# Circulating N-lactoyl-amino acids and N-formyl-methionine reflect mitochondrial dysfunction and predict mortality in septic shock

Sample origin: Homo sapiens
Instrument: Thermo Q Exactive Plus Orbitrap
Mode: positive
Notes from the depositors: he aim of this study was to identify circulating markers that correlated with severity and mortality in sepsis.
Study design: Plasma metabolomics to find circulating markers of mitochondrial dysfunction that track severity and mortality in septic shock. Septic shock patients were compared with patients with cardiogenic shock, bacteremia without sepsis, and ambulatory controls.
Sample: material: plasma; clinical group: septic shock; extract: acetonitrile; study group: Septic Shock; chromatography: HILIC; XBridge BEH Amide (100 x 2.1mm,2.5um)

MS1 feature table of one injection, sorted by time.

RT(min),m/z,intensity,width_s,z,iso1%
6.13,282.977,1.7e5,5,-,-
6.13,434.984,1.6e5,17,-,-
6.14,428.124,5.2e5,7,-,-
6.14,346.121,5.0e5,6,-,-
6.14,123.042,3.5e5,6,-,-
6.14,974.922,1.5e5,10,-,-
6.16,187.004,1.3e6,29,-,-
6.16,128.958,1.0e6,24,-,-
6.16,738.916,8.8e5,16,-,-
6.16,574.910,7.9e5,17,2,39
6.16,228.992,7.5e5,18,-,-
6.16,551.451,6.9e5,10,-,-
6.16,810.915,4.4e5,12,-,-
6.16,624.930,4.2e5,15,-,-
6.16,955.903,4.1e5,10,-,-
6.16,809.440,4.0e5,8,2,110
6.16,732.497,3.9e5,8,-,-
6.16,879.461,3.7e5,8,-,-
6.16,200.975,3.5e5,14,-,-
6.16,255.986,3.3e5,13,-,-
6.16,996.904,3.2e5,16,-,-
6.16,704.980,3.0e5,9,-,-
6.16,541.951,2.8e5,10,-,-
6.16,469.447,2.8e5,22,-,-
6.16,187.009,2.6e5,17,-,-
6.16,844.880,2.5e5,15,-,-
6.16,792.399,2.2e5,9,-,-
6.16,870.938,1.7e5,5,-,-
6.16,187.013,1.7e5,8,-,-
6.16,557.870,1.5e5,8,-,-
6.16,646.936,1.4e5,8,-,-
6.18,972.944,1.3e6,8,1,19
6.18,731.995,1.1e6,7,1,20
6.18,539.470,1.1e6,8,-,-
6.18,767.937,1.1e6,18,-,-
6.18,498.468,9.4e5,8,-,-
6.18,704.953,9.1e5,18,1,18
6.18,878.960,9.0e5,8,-,-
6.18,609.492,9.0e5,7,-,-
6.18,697.914,8.6e5,15,-,-
6.18,656.913,7.7e5,18,-,-
6.18,186.984,7.2e5,32,-,-
6.18,756.458,5.9e5,17,-,-
6.18,931.942,5.8e5,9,2,59
6.18,791.897,5.6e5,13,-,-
6.18,510.449,5.6e5,22,-,-
6.18,633.454,5.4e5,24,-,-
6.18,785.479,5.4e5,7,-,-
6.18,269.022,5.3e5,17,-,-
6.18,481.930,4.3e5,18,-,-
6.18,873.901,4.3e5,11,-,-
6.18,278.943,4.3e5,16,-,-
6.18,739.416,3.7e5,9,-,-
6.18,268.970,3.6e5,21,-,-
6.18,884.020,3.4e5,5,-,-
6.18,684.925,3.4e5,18,-,-
6.18,399.927,3.2e5,13,-,-
6.18,638.010,3.1e5,6,-,-
6.18,524.953,3.0e5,28,-,-
6.18,862.421,2.8e5,14,-,-
6.18,350.972,2.7e5,10,-,-
6.18,903.424,2.6e5,9,-,-
6.18,360.946,2.5e5,30,-,-
6.18,885.881,2.3e5,18,-,-
6.18,186.978,2.1e5,31,-,-
6.18,606.955,2.1e5,13,-,-
6.18,944.423,2.1e5,9,-,-
6.18,688.958,1.7e5,5,-,-
6.18,228.983,1.6e5,13,-,-
6.18,71.657,1.6e5,8,-,-
6.18,751.898,1.5e5,10,-,-
6.18,493.409,1.5e5,10,-,-
6.18,80.769,1.3e5,9,-,-
6.20,650.494,8.9e5,8,-,-
6.20,813.998,5.6e5,6,2,53
6.20,838.461,5.0e5,8,-,-
6.20,720.015,4.7e5,6,-,-
6.20,896.002,3.7e5,8,-,-
6.20,984.924,3.4e5,15,-,-
6.20,950.961,3.0e5,18,-,-
6.20,937.001,2.8e5,5,-,-
6.20,664.997,2.5e5,6,-,-
6.20,926.882,2.5e5,14,-,-
6.20,826.980,2.2e5,7,-,-
6.20,896.501,1.7e5,5,-,-
6.20,128.963,1.3e5,12,-,-
6.22,527.490,1.2e6,7,2,39
6.22,837.959,1.1e6,8,-,-
6.22,580.471,1.1e6,9,-,-
6.22,772.996,1.0e6,7,-,-
6.22,703.476,9.9e5,6,-,-
6.22,662.474,8.9e5,8,2,50
6.22,660.963,8.8e5,21,-,-
6.22,849.939,8.2e5,9,1,23
6.22,919.962,8.1e5,7,-,-
6.22,960.963,7.8e5,6,-,-
6.22,87.977,7.7e5,33,-,-
6.22,691.495,7.1e5,10,-,-
6.22,350.983,7.0e5,9,-,-
6.22,715.456,6.8e5,8,2,58
6.22,854.999,6.7e5,5,-,-
6.22,681.018,6.6e5,7,-,-
6.22,75.444,6.6e5,6,-,-
6.22,742.966,6.5e5,14,-,-
6.22,820.919,6.3e5,11,-,-
6.22,802.017,6.0e5,6,-,-
6.22,797.459,5.8e5,7,-,-
6.22,604.432,5.3e5,15,-,-
6.22,187.007,5.1e5,31,-,-
6.22,786.954,5.0e5,22,-,-
6.22,645.434,4.8e5,7,2,120
6.22,908.482,4.8e5,6,-,-
6.22,727.436,4.7e5,9,2,133
6.22,432.980,4.2e5,6,-,-
6.22,768.438,4.1e5,15,-,-
6.22,78.107,4.1e5,8,-,-
6.22,920.464,3.7e5,5,-,-
6.22,554.999,3.7e5,7,-,-
6.22,292.942,3.5e5,31,-,-
6.22,251.983,3.2e5,31,-,-
6.22,198.048,3.2e5,7,-,-
6.22,855.502,2.9e5,6,-,-
6.22,481.428,2.9e5,13,-,-
6.22,989.984,2.8e5,6,-,-
6.22,973.446,2.8e5,5,2,90
6.22,698.416,2.4e5,13,-,-
6.22,308.990,2.4e5,8,-,-
6.22,961.465,2.3e5,7,-,-
6.22,123.003,2.1e5,28,-,-
6.22,220.030,2.0e5,7,-,-
6.22,367.978,1.8e5,8,-,-
6.22,96.329,1.6e5,5,-,-
6.22,354.009,1.4e5,22,-,-
6.24,832.899,1.0e6,15,-,-
6.24,750.896,9.5e5,20,-,-
6.24,615.912,9.3e5,15,-,-
6.24,270.977,9.2e5,32,-,-
6.24,294.963,9.0e5,14,-,-
6.24,779.917,7.7e5,14,-,-
6.24,492.907,7.6e5,18,-,-
6.24,861.921,7.0e5,16,-,-
6.24,592.452,7.0e5,15,-,-
6.24,518.966,6.9e5,13,-,-
6.24,943.924,6.8e5,9,-,-
6.24,602.922,6.0e5,16,-,-
6.24,728.914,5.5e5,14,-,-
6.24,902.922,5.2e5,10,-,-
6.24,914.902,4.8e5,21,-,-
6.24,627.891,4.7e5,17,-,-
6.24,451.905,4.2e5,16,-,-
6.24,563.430,4.1e5,5,-,-
6.24,104.980,3.7e5,18,-,-
6.24,850.440,3.5e5,6,2,54
6.24,105.000,3.3e5,28,-,-
6.24,780.419,3.3e5,8,-,-
6.24,439.925,3.1e5,17,-,-
6.24,657.414,3.0e5,16,-,-
6.24,833.400,2.6e5,9,-,-
6.24,788.935,2.6e5,14,-,-
6.24,459.921,2.5e5,15,-,-
6.24,824.969,2.4e5,11,-,-
6.24,169.980,2.3e5,28,-,-
6.24,730.893,2.2e5,10,-,-
6.24,751.398,1.6e5,10,-,-
6.24,812.896,1.2e5,8,-,-
6.26,668.893,1.2e6,16,-,-
6.26,533.909,1.1e6,5,-,-
6.26,586.891,9.8e5,15,-,-
6.26,422.884,9.6e5,5,-,-
6.26,504.887,9.5e5,5,-,-
6.26,520.919,9.2e5,15,-,-
6.26,438.916,8.9e5,16,-,-
6.26,709.895,6.8e5,3,-,-
6.26,646.912,6.0e5,17,-,-
6.26,460.923,5.8e5,6,-,-
6.26,856.860,5.1e5,5,-,-
6.26,482.906,3.8e5,12,-,-
6.26,294.938,3.7e5,15,-,-
6.26,542.927,3.4e5,18,-,-
6.26,680.874,3.4e5,15,-,-
6.26,774.857,3.2e5,14,-,-
6.26,378.921,3.2e5,21,-,-
6.26,706.932,2.3e5,16,-,-
6.26,78.956,1.9e5,22,-,-
6.26,708.885,1.5e5,8,-,-
6.26,272.957,1.3e5,13,-,-
6.28,140.068,1.0e6,7,-,-
6.28,318.900,9.1e5,5,-,-
6.28,356.913,8.5e5,6,-,-
6.28,340.882,7.8e5,5,-,-
6.28,225.034,5.2e5,5,-,-
6.28,400.903,4.6e5,7,-,-
6.28,296.918,4.1e5,8,-,-
6.28,285.055,2.7e5,3,-,-
6.28,200.176,2.5e5,5,-,-
6.30,421.005,1.3e6,5,1,23
6.30,146.117,1.0e6,14,-,-
6.30,463.016,7.1e5,4,1,24
6.30,154.059,6.6e5,5,-,-
6.30,486.977,6.4e5,5,-,-
6.30,464.995,6.1e5,6,-,-
6.30,441.034,3.6e5,6,-,-
6.30,503.008,3.1e5,5,-,-
6.30,568.979,2.4e5,4,-,-
6.30,545.019,2.2e5,6,-,-
6.30,548.977,1.3e5,4,-,-
6.32,198.085,7.3e5,8,-,-
6.32,244.079,5.6e5,5,-,-
6.32,443.013,4.4e5,7,-,-
6.32,539.094,2.8e5,5,1,36
6.32,561.076,1.6e5,5,-,-
6.32,195.074,1.2e5,5,-,-
6.32,779.029,8.9e4,7,-,-
6.32,241.129,8.4e4,6,-,-
6.32,98.060,8.0e4,13,-,-
6.34,673.090,9.6e5,6,1,52
6.34,695.072,6.9e5,6,1,59
6.34,155.043,6.5e5,8,-,-
6.34,176.067,4.8e5,8,-,-
6.34,717.054,4.2e5,6,1,59
6.34,162.076,3.9e5,6,-,-
6.34,222.079,3.6e5,6,-,-
6.34,159.113,3.6e5,8,-,-
6.34,353.023,3.6e5,7,1,26
6.34,261.144,3.1e5,6,-,-
6.34,288.119,2.5e5,7,-,-
6.34,375.005,2.4e5,7,-,-
6.34,239.064,2.1e5,5,-,-
6.34,148.060,2.0e5,8,-,-
6.34,81.045,1.4e5,112,-,-
6.34,109.060,1.3e5,23,-,-
6.34,144.066,1.3e5,6,-,-
6.34,266.094,1.2e5,5,-,-
6.34,78.765,1.2e5,6,-,-
6.34,209.073,1.2e5,7,-,-
6.34,173.092,1.2e5,6,-,-
6.34,396.987,1.2e5,7,-,-
6.34,706.564,1.1e5,4,2,88
6.34,134.081,1.0e5,6,-,-
6.34,219.097,1.0e5,6,-,-
6.34,987.150,9.6e4,5,-,-
6.34,211.069,9.5e4,5,-,-
6.34,261.077,7.5e4,7,-,-
6.34,225.084,7.4e4,6,-,-
6.34,167.048,6.9e4,11,-,-
6.36,176.103,8.1e5,14,1,8
6.36,189.087,5.3e5,6,-,-
6.36,159.076,4.9e5,7,-,-
6.36,165.051,3.9e5,8,-,-
6.36,346.009,3.3e5,7,-,-
6.36,120.066,2.7e5,22,-,-
6.36,133.061,2.6e5,10,-,-
6.36,285.069,2.4e5,5,-,-
6.36,739.036,2.4e5,7,1,68
6.36,233.113,1.9e5,7,-,-
6.36,261.108,1.8e5,7,-,-
6.36,263.087,1.8e5,6,-,-
6.36,227.064,1.8e5,6,-,-
6.36,260.074,1.8e5,6,-,-
6.36,278.123,1.6e5,4,-,-
6.36,299.135,1.6e5,5,-,-
6.36,271.090,1.6e5,5,-,-
6.36,84.081,1.6e5,36,-,-
6.36,171.090,1.4e5,13,-,-
6.36,182.081,1.1e5,7,-,-
6.36,312.068,9.6e4,4,-,-
6.36,324.150,9.6e4,8,-,-
6.36,251.100,8.7e4,13,-,-
6.36,367.991,8.4e4,8,-,-
6.36,262.081,8.1e4,5,-,-
6.36,93.045,7.4e4,13,-,-
6.36,255.095,7.1e4,5,-,-
6.36,142.035,7.0e4,6,-,-
6.36,161.128,6.7e4,14,-,-
6.38,376.142,5.7e5,11,-,-
6.38,131.081,5.2e5,12,-,-
6.38,187.071,4.2e5,7,-,-
6.38,257.074,3.2e5,13,-,-
6.38,157.074,1.9e5,13,-,-
6.38,229.154,1.5e5,24,-,-
6.38,95.060,1.5e5,13,-,-
6.38,264.090,1.3e5,11,-,-
6.38,206.113,1.3e5,5,-,-
6.38,228.095,1.1e5,6,-,-
6.38,379.149,8.8e4,11,-,-
6.38,124.024,8.0e4,6,-,-
6.38,289.071,7.9e4,11,-,-
6.38,187.144,7.7e4,7,-,-
6.38,109.076,7.5e4,14,-,-
6.38,263.055,7.3e4,7,-,-
6.40,381.079,1.0e6,10,1,14
6.40,263.124,5.2e5,10,-,-
6.40,185.032,1.7e5,11,-,-
6.40,815.816,7.6e4,11,-,-
6.40,170.085,7.2e4,7,-,-
6.42,205.082,3.3e5,20,-,-
6.42,190.118,1.3e5,13,-,-
6.42,129.139,7.4e4,11,-,-
6.42,103.095,6.7e4,22,-,-
6.44,232.129,2.4e5,6,-,-
6.44,392.116,2.2e5,9,-,-
6.44,257.062,1.2e5,7,-,-
6.44,279.056,1.1e5,6,-,-
6.44,395.117,1.1e5,9,-,-
6.44,246.079,9.8e4,9,-,-
6.44,430.161,9.3e4,12,-,-
6.44,285.119,8.9e4,6,-,-
6.44,213.123,6.8e4,12,-,-
6.46,372.190,1.2e6,11,-,-
6.46,171.169,1.1e6,25,-,-
6.46,360.150,6.4e5,11,1,13
6.46,124.087,5.9e5,16,1,7
6.46,204.123,5.8e5,27,-,-
6.46,133.080,3.6e5,19,-,-
6.46,111.055,3.4e5,24,-,-
6.46,191.066,2.6e5,10,-,-
6.46,349.110,2.3e5,6,-,-
6.46,359.124,1.7e5,13,-,-
6.46,316.921,1.6e5,6,-,-
6.46,337.153,1.4e5,11,-,-
6.46,245.113,1.3e5,7,-,-
6.46,318.900,1.3e5,6,-,-
6.46,340.882,1.2e5,7,-,-
6.46,250.892,1.1e5,6,-,-
6.46,325.113,1.1e5,12,-,-
6.46,399.127,8.4e4,5,-,-
6.46,153.158,7.7e4,20,-,-
6.46,402.882,7.1e4,5,-,-
6.46,213.048,6.8e4,12,-,-
6.46,208.048,6.6e4,6,-,-
6.46,301.038,6.4e4,5,-,-
6.48,122.081,6.1e5,12,-,-
6.48,75.055,2.6e5,11,-,-
6.48,371.186,1.5e5,10,-,-
6.48,108.056,1.3e5,20,-,-
6.48,133.073,9.3e4,27,-,-
6.48,141.066,6.7e4,20,-,-
6.50,346.020,4.0e5,8,-,-
6.50,204.913,2.7e5,4,-,-
6.50,246.923,2.7e5,4,-,-
6.50,371.223,2.5e5,7,-,-
6.50,145.097,2.1e5,6,-,-
6.50,368.002,7.5e4,6,-,-
6.52,205.118,6.3e5,25,1,8
6.52,365.203,4.4e5,7,1,14
6.52,102.055,3.6e5,14,-,-
6.52,143.118,3.6e5,4,-,-
6.52,298.101,1.3e5,7,-,-
6.52,130.086,9.3e4,23,-,-
6.52,144.102,6.8e4,23,-,-
6.54,364.171,5.7e5,6,-,-
6.54,106.050,3.2e5,6,-,-
6.54,375.187,1.3e5,11,-,-
6.54,136.062,1.1e5,20,-,-
6.54,242.067,9.4e4,10,-,-
6.54,213.087,7.9e4,7,-,-
6.54,497.094,7.0e4,6,-,-
6.56,137.983,6.0e5,6,-,-
6.56,238.092,5.7e5,8,-,-
6.56,183.965,4.1e5,7,-,-
6.56,171.076,4.1e5,23,-,-
6.56,133.028,3.4e5,5,-,-
6.56,257.932,3.2e5,6,-,-
6.56,263.087,3.1e5,7,-,-
6.56,307.113,3.0e5,6,1,16
6.56,158.912,2.8e5,8,-,-
6.56,502.786,2.7e5,7,-,-
6.56,320.034,2.7e5,11,-,-
6.56,435.016,2.5e5,8,1,31
6.56,240.906,2.2e5,6,-,-
6.56,413.034,1.9e5,7,-,-
6.56,194.117,1.8e5,20,-,-
6.56,144.934,1.6e5,8,-,-
6.56,286.104,1.3e5,10,-,-
6.56,192.050,1.3e5,8,-,-
6.56,252.977,1.2e5,5,-,-
6.56,274.092,1.0e5,5,-,-
6.56,372.926,1.0e5,5,-,-
6.56,384.832,9.6e4,6,-,-
6.56,497.830,9.1e4,6,-,-
6.56,292.102,9.1e4,6,-,-
6.56,235.080,8.6e4,6,-,-
6.56,617.780,8.5e4,6,-,-
6.56,612.824,8.5e4,5,-,-
6.56,492.875,8.1e4,5,-,-
6.56,348.070,7.8e4,18,-,-
6.56,182.115,7.7e4,5,-,-
6.56,250.038,7.5e4,7,-,-
6.56,134.117,7.1e4,20,-,-
6.56,292.114,7.0e4,7,-,-
6.56,153.066,6.5e4,23,-,-
6.56,315.149,6.4e4,6,-,-
6.58,241.070,1.0e6,11,2,19
6.58,143.118,8.9e5,8,-,-
6.58,157.061,8.5e5,22,1,7
6.58,382.837,7.5e5,8,-,-
6.58,172.071,4.6e5,25,-,-
6.58,278.862,3.1e5,8,-,-
6.58,264.884,2.0e5,8,-,-
6.58,278.098,1.9e5,5,1,18
